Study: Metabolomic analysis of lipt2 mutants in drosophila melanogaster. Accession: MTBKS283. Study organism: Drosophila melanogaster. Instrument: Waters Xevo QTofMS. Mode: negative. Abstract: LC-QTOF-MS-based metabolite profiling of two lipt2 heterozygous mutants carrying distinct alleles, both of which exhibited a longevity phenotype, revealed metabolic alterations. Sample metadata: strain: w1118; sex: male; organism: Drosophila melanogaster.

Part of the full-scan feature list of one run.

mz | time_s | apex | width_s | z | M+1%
116.974 | 230 | 3.0e0 | 5 | - | -
101.021 | 234 | 2.0e0 | 8 | - | -
96.961 | 235 | 1.0e1 | 6 | - | -
158.989 | 235 | 9.1e0 | 3 | - | -
144.969 | 235 | 2.0e0 | 6 | - | -
89.024 | 236 | 5.1e0 | 6 | - | -
228.160 | 236 | 4.1e0 | 3 | - | -
142.976 | 238 | 1.2e1 | 11 | - | -
117.057 | 238 | 9.1e0 | 6 | - | -
117.021 | 238 | 8.1e0 | 6 | - | -
128.962 | 239 | 8.1e0 | 15 | - | -
60.019 | 239 | 6.0e0 | 11 | - | -
105.020 | 241 | 5.1e0 | 11 | - | -
158.985 | 241 | 6.1e0 | 5 | - | -
148.062 | 242 | 3.0e0 | 8 | - | -
105.015 | 242 | 2.0e0 | 6 | - | -
118.929 | 243 | 5.1e0 | 3 | - | -
60.016 | 243 | 8.3e0 | 6 | - | -
134.868 | 244 | 3.0e0 | 6 | - | -
730.083 | 246 | 9.1e0 | 6 | - | -
87.010 | 246 | 8.1e0 | 10 | - | -
125.019 | 246 | 3.0e0 | 8 | - | -
744.099 | 246 | 1.3e1 | 4 | - | -
172.099 | 246 | 3.0e0 | 5 | - | -
118.918 | 250 | 8.1e0 | 10 | - | -
87.043 | 250 | 9.1e0 | 6 | - | -
158.988 | 251 | 5.6e0 | 4 | - | -
374.995 | 251 | 3.0e0 | 4 | - | -
60.021 | 252 | 7.0e0 | 10 | - | -
96.967 | 252 | 8.1e0 | 5 | - | -
188.973 | 253 | 7.1e0 | 9 | - | -
242.960 | 256 | 9.1e0 | 6 | - | -
91.004 | 257 | 3.0e0 | 6 | - | -
188.969 | 259 | 1.0e1 | 6 | - | -
299.009 | 259 | 6.1e0 | 3 | - | -
96.964 | 259 | 7.1e0 | 4 | - | -
60.017 | 259 | 7.1e0 | 9 | - | -
158.989 | 259 | 6.3e0 | 6 | - | -
87.006 | 259 | 3.0e0 | 6 | - | -
142.016 | 260 | 1.1e1 | 6 | - | -
244.959 | 262 | 7.1e0 | 6 | - | -
87.006 | 262 | 3.0e0 | 6 | - | -
60.012 | 266 | 6.1e0 | 7 | - | -
89.025 | 267 | 5.1e0 | 11 | - | -
142.020 | 268 | 1.2e1 | 5 | - | -
218.009 | 268 | 1.0e1 | 4 | - | -
188.971 | 269 | 9.1e0 | 7 | - | -
87.045 | 270 | 5.1e0 | 7 | - | -
133.011 | 270 | 4.1e0 | 6 | - | -
105.021 | 271 | 6.1e0 | 6 | - | -
158.990 | 273 | 5.1e0 | 13 | - | -
91.003 | 273 | 5.1e0 | 10 | - | -
114.057 | 273 | 4.1e0 | 6 | - | -
121.030 | 274 | 4.1e0 | 6 | - | -
218.007 | 276 | 9.6e0 | 5 | - | -
96.962 | 277 | 9.1e0 | 6 | - | -
232.988 | 279 | 6.1e0 | 8 | - | -
201.021 | 279 | 5.1e0 | 6 | - | -
118.918 | 281 | 1.3e1 | 9 | - | -
228.158 | 281 | 6.1e0 | 8 | - | -
157.999 | 282 | 3.9e0 | 4 | - | -
96.965 | 283 | 7.1e0 | 5 | - | -
168.838 | 285 | 6.1e0 | 8 | - | -
87.046 | 285 | 6.1e0 | 6 | - | -
284.995 | 285 | 4.1e0 | 5 | - | -
128.956 | 286 | 8.1e0 | 8 | - | -
121.032 | 286 | 3.0e0 | 3 | - | -
144.974 | 287 | 4.1e0 | 5 | - | -
89.028 | 287 | 5.1e0 | 4 | - | -
96.962 | 288 | 7.1e0 | 6 | - | -
142.020 | 289 | 1.2e1 | 6 | - | -
232.988 | 289 | 8.1e0 | 8 | - | -
60.019 | 290 | 7.3e0 | 11 | - | -
114.051 | 290 | 4.1e0 | 8 | - | -
242.970 | 290 | 1.0e1 | 5 | - | -
129.056 | 292 | 5.4e0 | 5 | - | -
158.983 | 294 | 7.1e0 | 6 | - | -
212.975 | 294 | 4.1e0 | 6 | - | -
191.086 | 294 | 1.3e1 | 4 | - | -
168.835 | 294 | 1.2e1 | 6 | - | -
147.021 | 294 | 6.1e0 | 4 | - | -
157.992 | 294 | 5.1e0 | 4 | - | -
137.895 | 294 | 3.7e0 | 6 | - | -
178.090 | 294 | 2.0e0 | 6 | - | -
131.031 | 295 | 5.1e0 | 4 | - | -
174.827 | 296 | 1.3e1 | 5 | - | -
172.833 | 296 | 1.1e1 | 11 | - | -
170.041 | 296 | 8.1e0 | 4 | - | -
70.948 | 296 | 6.1e0 | 6 | - | -
96.957 | 297 | 8.1e0 | 4 | - | -
89.023 | 299 | 9.1e0 | 9 | - | -
87.046 | 299 | 7.1e0 | 6 | - | -
201.019 | 299 | 4.9e0 | 7 | - | -
91.000 | 299 | 4.1e0 | 5 | - | -
100.930 | 299 | 2.0e0 | 4 | - | -
424.927 | 303 | 1.0e1 | 6 | - | -
158.988 | 303 | 8.1e0 | 4 | - | -
60.016 | 304 | 8.1e0 | 15 | - | -
70.947 | 306 | 6.1e0 | 8 | - | -
170.834 | 306 | 1.4e1 | 10 | - | -
240.966 | 306 | 1.1e1 | 10 | - | -
169.049 | 307 | 1.1e1 | 6 | - | -
78.959 | 307 | 5.1e0 | 10 | - | -
172.834 | 308 | 1.2e1 | 8 | - | -
98.957 | 308 | 9.6e0 | 8 | - | -
191.090 | 309 | 8.1e0 | 10 | - | -
72.941 | 309 | 7.1e0 | 5 | - | -
133.012 | 310 | 3.0e0 | 6 | - | -
297.922 | 311 | 6.0e0 | 6 | - | -
117.017 | 311 | 5.7e0 | 6 | - | -
78.959 | 311 | 5.1e0 | 10 | - | -
131.030 | 313 | 8.1e0 | 9 | - | -
128.963 | 315 | 5.1e0 | 8 | - | -
169.050 | 315 | 6.1e0 | 6 | - | -
91.003 | 315 | 4.1e0 | 3 | - | -
229.001 | 316 | 5.1e0 | 9 | - | -
182.961 | 317 | 3.0e0 | 4 | - | -
132.947 | 318 | 2.0e0 | 4 | - | -
243.967 | 318 | 3.0e0 | 6 | - | -
655.102 | 320 | 6.1e0 | 4 | - | -
91.002 | 322 | 6.1e0 | 5 | - | -
178.946 | 322 | 2.0e0 | 8 | - | -
191.094 | 322 | 9.1e0 | 4 | - | -
128.007 | 324 | 4.1e0 | 7 | - | -
161.080 | 325 | 2.0e0 | 6 | - | -
142.022 | 326 | 1.1e1 | 8 | - | -
87.042 | 326 | 8.1e0 | 4 | - | -
168.836 | 326 | 6.1e0 | 6 | - | -
129.019 | 326 | 5.1e0 | 5 | - | -
147.064 | 326 | 5.1e0 | 5 | - | -
128.963 | 327 | 5.8e0 | 2 | - | -
118.923 | 327 | 8.1e0 | 6 | - | -
191.018 | 328 | 1.2e1 | 6 | - | -
170.838 | 328 | 8.1e0 | 7 | - | -
172.833 | 328 | 6.6e0 | 11 | - | -
89.018 | 328 | 5.1e0 | 6 | - | -
89.023 | 329 | 8.1e0 | 6 | - | -
158.990 | 329 | 6.9e0 | 10 | - | -
87.046 | 330 | 8.1e0 | 5 | - | -
60.018 | 330 | 8.1e0 | 8 | - | -
128.960 | 330 | 5.1e0 | 4 | - | -
729.089 | 332 | 1.1e1 | 3 | - | -
96.964 | 333 | 1.1e1 | 11 | - | -
70.949 | 334 | 3.0e0 | 4 | - | -
158.994 | 334 | 7.1e0 | 8 | - | -
142.017 | 335 | 1.4e1 | 9 | - | -
352.030 | 335 | 4.8e0 | 4 | - | -
128.000 | 337 | 4.1e0 | 9 | - | -
128.955 | 337 | 7.1e0 | 4 | - | -
158.987 | 337 | 6.1e0 | 13 | - | -
299.005 | 337 | 6.1e0 | 8 | - | -
89.019 | 339 | 3.0e0 | 7 | - | -
60.016 | 339 | 9.1e0 | 5 | - | -
144.969 | 339 | 4.1e0 | 4 | - | -
118.917 | 341 | 7.1e0 | 4 | - | -
192.256 | 341 | 9.1e0 | 5 | - | -
85.031 | 341 | 8.1e0 | 7 | - | -
101.022 | 342 | 1.3e1 | 4 | - | -
115.001 | 343 | 6.1e0 | 6 | - | -
115.006 | 343 | 8.1e0 | 5 | - | -
201.027 | 345 | 5.1e0 | 8 | - | -
159.067 | 345 | 2.0e0 | 6 | - | -
103.004 | 346 | 5.1e0 | 9 | - | -
142.019 | 346 | 1.4e1 | 14 | - | -
299.012 | 346 | 6.8e0 | 7 | - | -
87.045 | 348 | 4.1e0 | 6 | - | -
89.025 | 348 | 7.0e0 | 10 | - | -
172.829 | 349 | 1.2e1 | 4 | - | -
246.998 | 349 | 3.0e0 | 5 | - | -
197.016 | 350 | 3.0e0 | 5 | - | -
170.832 | 350 | 1.5e1 | 6 | - | -
118.921 | 350 | 9.1e0 | 11 | - | -
192.958 | 354 | 4.9e0 | 7 | - | -
117.015 | 355 | 2.0e0 | 7 | - | -
187.007 | 356 | 6.0e0 | 7 | - | -
169.050 | 357 | 1.0e1 | 7 | - | -
157.996 | 357 | 5.1e0 | 6 | - | -
102.953 | 357 | 3.1e0 | 6 | - | -
120.038 | 358 | 2.0e0 | 4 | - | -
105.020 | 360 | 5.1e0 | 6 | - | -
143.067 | 360 | 9.2e0 | 4 | - | -
96.963 | 360 | 3.0e0 | 6 | - | -
299.004 | 361 | 8.1e0 | 8 | - | -
242.969 | 362 | 1.2e1 | 11 | - | -
244.965 | 362 | 7.1e0 | 9 | - | -
116.967 | 362 | 4.1e0 | 6 | - | -
102.947 | 364 | 2.0e0 | 6 | - | -
232.983 | 365 | 9.0e0 | 11 | - | -
203.986 | 368 | 4.1e0 | 3 | - | -
188.972 | 369 | 1.2e1 | 16 | - | -
187.007 | 369 | 4.1e0 | 6 | - | -
157.122 | 369 | 3.0e0 | 6 | - | -
91.004 | 370 | 4.8e0 | 6 | - | -
120.037 | 370 | 4.1e0 | 4 | - | -
118.921 | 371 | 8.1e0 | 14 | - | -
218.006 | 373 | 1.4e1 | 8 | - | -
143.020 | 373 | 5.1e0 | 10 | - | -
85.026 | 374 | 8.1e0 | 5 | - | -
142.016 | 375 | 1.2e1 | 3 | - | -
87.009 | 375 | 2.0e0 | 7 | - | -
